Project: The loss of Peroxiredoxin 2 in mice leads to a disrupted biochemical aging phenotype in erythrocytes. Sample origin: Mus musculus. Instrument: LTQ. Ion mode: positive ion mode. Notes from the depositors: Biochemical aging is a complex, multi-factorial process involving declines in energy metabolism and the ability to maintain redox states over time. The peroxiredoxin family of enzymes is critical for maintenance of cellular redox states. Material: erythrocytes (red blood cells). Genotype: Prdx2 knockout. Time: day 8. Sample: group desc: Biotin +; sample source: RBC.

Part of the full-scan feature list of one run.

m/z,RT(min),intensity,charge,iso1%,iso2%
647.0,4.84,1.4e5,-,-,-
556.2,4.84,1.4e5,-,-,-
656.7,4.84,1.3e5,1,61,-
655.0,4.84,1.3e5,-,-,-
780.9,4.84,1.1e5,-,-,-
561.7,4.84,1.1e5,-,-,-
640.9,4.84,9.6e4,-,-,-
568.0,4.84,9.2e4,-,-,-
659.7,4.85,3.2e5,-,-,-
667.7,4.85,3.0e5,1,49,-
568.7,4.85,2.2e5,-,-,-
645.7,4.85,2.0e5,-,-,-
666.8,4.85,1.7e5,-,-,-
649.6,4.85,1.6e5,-,-,-
569.7,4.85,1.6e5,1,27,-
576.2,4.85,1.5e5,-,-,-
779.0,4.85,1.1e5,1,48,-
655.7,4.85,1.1e5,-,-,-
772.0,4.85,1.0e5,-,-,-
662.3,4.85,9.5e4,-,-,-
681.8,4.86,2.6e5,-,-,-
674.4,4.86,2.3e5,-,-,-
688.9,4.86,2.2e5,-,-,-
587.7,4.86,1.9e5,-,-,-
675.4,4.86,1.9e5,1,43,-
575.4,4.86,1.4e5,-,-,-
574.3,4.86,1.3e5,-,-,-
664.3,4.86,1.2e5,-,-,-
586.8,4.86,1.1e5,-,-,-
814.4,4.86,1.0e5,-,-,-
601.2,4.86,9.0e4,-,-,-
689.8,4.86,2.0e5,-,-,-
696.4,4.86,1.5e5,-,-,-
599.4,4.86,1.2e5,-,-,-
593.1,4.86,1.1e5,-,-,-
710.8,4.86,9.4e4,-,-,-
612.1,4.87,1.6e5,-,-,-
618.8,4.87,1.5e5,-,-,-
290.3,4.88,1.0e5,1,33,-
186.2,4.90,4.0e5,1,21,-
418.2,4.90,9.0e4,-,-,-
225.2,4.92,1.5e5,-,-,-
344.3,4.94,9.6e4,-,-,-
542.2,4.94,9.1e4,1,31,-
346.2,4.97,1.4e5,-,-,-
347.0,4.97,1.2e5,-,-,-
417.3,4.97,2.3e5,-,-,-
826.7,4.97,1.5e5,-,-,-
810.9,4.98,1.7e5,1,60,-
247.9,5.04,3.0e5,1,19,11
231.1,5.04,1.3e5,-,-,-
332.3,5.04,1.3e5,-,-,-
292.0,5.04,6.1e5,1,19,-
297.2,5.04,2.4e5,1,27,-
394.5,5.06,1.0e5,-,-,-
300.2,5.06,4.7e5,1,18,-
232.0,5.06,4.0e5,1,13,-
263.9,5.06,2.3e5,1,21,8
269.2,5.06,2.0e5,1,27,-
215.1,5.06,1.4e5,-,-,-
291.2,5.08,1.2e5,-,-,-
302.3,5.08,7.3e5,1,19,-
254.1,5.08,1.5e5,-,-,-
285.9,5.08,1.4e5,-,-,-
454.0,5.08,9.1e4,1,29,-
431.9,5.10,3.0e6,1,25,5
437.2,5.10,6.2e5,1,26,7
851.9,5.10,1.1e5,1,35,-
446.2,5.10,9.4e4,1,37,-
234.0,5.10,1.3e5,-,-,-
239.2,5.10,1.2e5,-,-,-
217.1,5.10,1.0e5,-,-,-
400.4,5.11,7.6e5,1,29,14
416.0,5.12,2.1e5,-,-,-
426.3,5.12,2.4e5,1,35,-
245.0,5.14,1.5e6,-,-,-
684.5,5.14,1.3e5,-,-,-
261.9,5.14,3.4e6,1,14,2
267.2,5.14,8.9e5,1,15,-
510.7,5.14,2.0e5,1,31,-
430.4,5.14,2.0e5,-,-,-
685.1,5.14,1.4e5,1,33,-
362.1,5.14,1.4e5,1,37,25
216.0,5.14,1.2e5,-,-,-
418.4,5.14,1.2e5,-,-,-
246.0,5.16,5.1e6,1,17,2
277.9,5.16,4.1e6,1,15,3
229.1,5.16,1.8e6,1,16,-
283.2,5.16,1.6e6,1,14,4
277.1,5.16,6.3e5,-,-,-
762.3,5.16,4.1e5,1,34,-
228.4,5.16,3.6e5,-,-,-
542.4,5.16,2.0e5,1,38,11
537.2,5.16,1.7e5,-,-,-
695.2,5.16,1.4e5,-,-,-
700.5,5.16,1.2e5,-,-,-
260.0,5.16,1.2e5,-,-,-
319.3,5.16,1.1e5,-,-,-
538.1,5.16,1.0e5,-,-,-
251.2,5.17,4.3e5,1,15,-
510.2,5.17,9.3e4,-,-,-
732.3,5.17,2.0e5,1,51,22
794.1,5.17,9.9e4,1,56,30
354.2,5.18,1.5e7,1,18,3
359.3,5.18,6.8e6,1,18,3
336.8,5.18,1.1e6,-,-,-
389.3,5.19,2.1e5,1,30,-
375.3,5.19,1.6e5,-,-,-
647.1,5.19,2.3e6,1,38,12
384.2,5.19,2.4e5,1,36,-
377.8,5.19,2.0e5,-,-,-
324.3,5.20,2.3e7,1,21,3
346.3,5.20,2.2e6,1,20,3
669.2,5.20,1.4e6,1,41,10
746.3,5.20,1.3e6,1,42,16
377.5,5.20,5.6e5,-,-,-
340.7,5.20,3.5e5,1,21,-
322.4,5.20,2.6e5,-,-,-
778.4,5.20,1.6e5,-,-,-
991.9,5.20,9.9e4,-,-,-
340.0,5.20,9.7e4,-,-,-
644.9,5.20,9.4e4,-,-,-
668.7,5.21,4.1e5,-,-,-
646.1,5.21,3.5e5,-,-,-
764.2,5.21,2.9e5,1,47,-
778.0,5.21,2.6e5,1,36,-
383.0,5.21,2.4e5,-,-,-
382.2,5.21,1.1e5,-,-,-
276.0,5.22,9.2e4,-,-,-
760.3,5.23,1.4e5,1,50,-
260.1,5.24,2.6e5,1,30,-
292.0,5.24,2.0e5,1,23,-
297.3,5.24,1.7e5,1,23,-
367.3,5.24,1.3e5,-,-,-
243.2,5.24,1.3e5,-,-,-
774.3,5.25,1.7e5,1,38,-
411.2,5.25,1.2e5,-,-,-
358.1,5.25,9.2e4,-,-,-
811.1,5.25,5.8e5,-,-,-
417.3,5.25,3.4e5,-,-,-
826.3,5.25,1.9e5,-,-,-
375.2,5.25,1.6e5,-,-,-
810.2,5.25,1.3e5,-,-,-
813.1,5.25,1.1e5,-,-,-
838.9,5.25,1.0e5,1,74,-
445.4,5.27,1.6e5,1,31,-
482.0,5.27,1.0e5,1,39,-
329.3,5.27,2.7e5,-,-,-
322.3,5.27,2.1e5,-,-,-
372.0,5.27,1.2e5,1,29,-
336.4,5.27,1.1e5,-,-,-
329.9,5.28,6.2e5,1,23,-
423.1,5.28,4.3e5,1,31,-
313.0,5.28,2.1e5,1,25,-
335.2,5.28,2.0e5,-,-,-
411.6,5.28,1.3e5,1,32,-
858.3,5.28,9.9e4,-,-,-
863.1,5.29,2.2e5,1,59,-
862.3,5.29,1.4e5,-,-,-
861.0,5.29,1.1e5,-,-,-
439.0,5.29,1.1e5,-,-,-
440.3,5.29,9.3e4,-,-,-
279.1,5.29,7.3e5,1,17,-
301.2,5.29,1.9e5,-,-,-
337.9,5.29,1.7e5,-,-,-
295.4,5.29,1.6e5,1,23,-
718.8,5.29,1.5e5,-,-,-
857.7,5.29,1.3e5,-,-,-
834.8,5.29,1.3e5,-,-,-
419.0,5.30,1.2e6,1,26,11
435.5,5.30,6.0e5,1,17,-
853.1,5.30,2.2e5,1,73,-
854.8,5.30,1.4e5,-,-,-
857.1,5.30,1.3e5,-,-,-
422.5,5.30,1.1e5,-,-,-
712.9,5.30,1.1e5,1,37,-
274.0,5.31,6.8e5,1,19,-
477.9,5.31,3.1e5,1,25,-
257.2,5.31,2.6e5,-,-,-
399.2,5.31,2.0e5,-,-,-
305.8,5.31,2.0e5,-,-,-
311.2,5.31,1.9e5,1,21,-
394.5,5.31,1.6e5,-,-,-
434.2,5.31,1.4e5,-,-,-
728.9,5.31,1.1e5,1,44,21
723.1,5.31,9.4e4,1,42,-
829.7,5.31,9.1e4,-,-,-
859.0,5.31,4.3e5,1,62,-
441.3,5.31,3.1e5,1,38,-
853.5,5.31,1.6e5,-,-,-
386.1,5.31,1.2e5,-,-,-
273.3,5.31,1.1e5,-,-,-
728.6,5.31,1.1e5,-,-,-
440.1,5.31,9.4e4,-,-,-
102.2,5.34,4.7e5,-,-,-
376.1,5.34,1.4e5,-,-,-
381.2,5.34,1.2e5,-,-,-
400.1,5.35,4.0e5,-,-,-
405.3,5.35,1.6e5,1,32,-
290.0,5.35,2.2e5,1,31,-
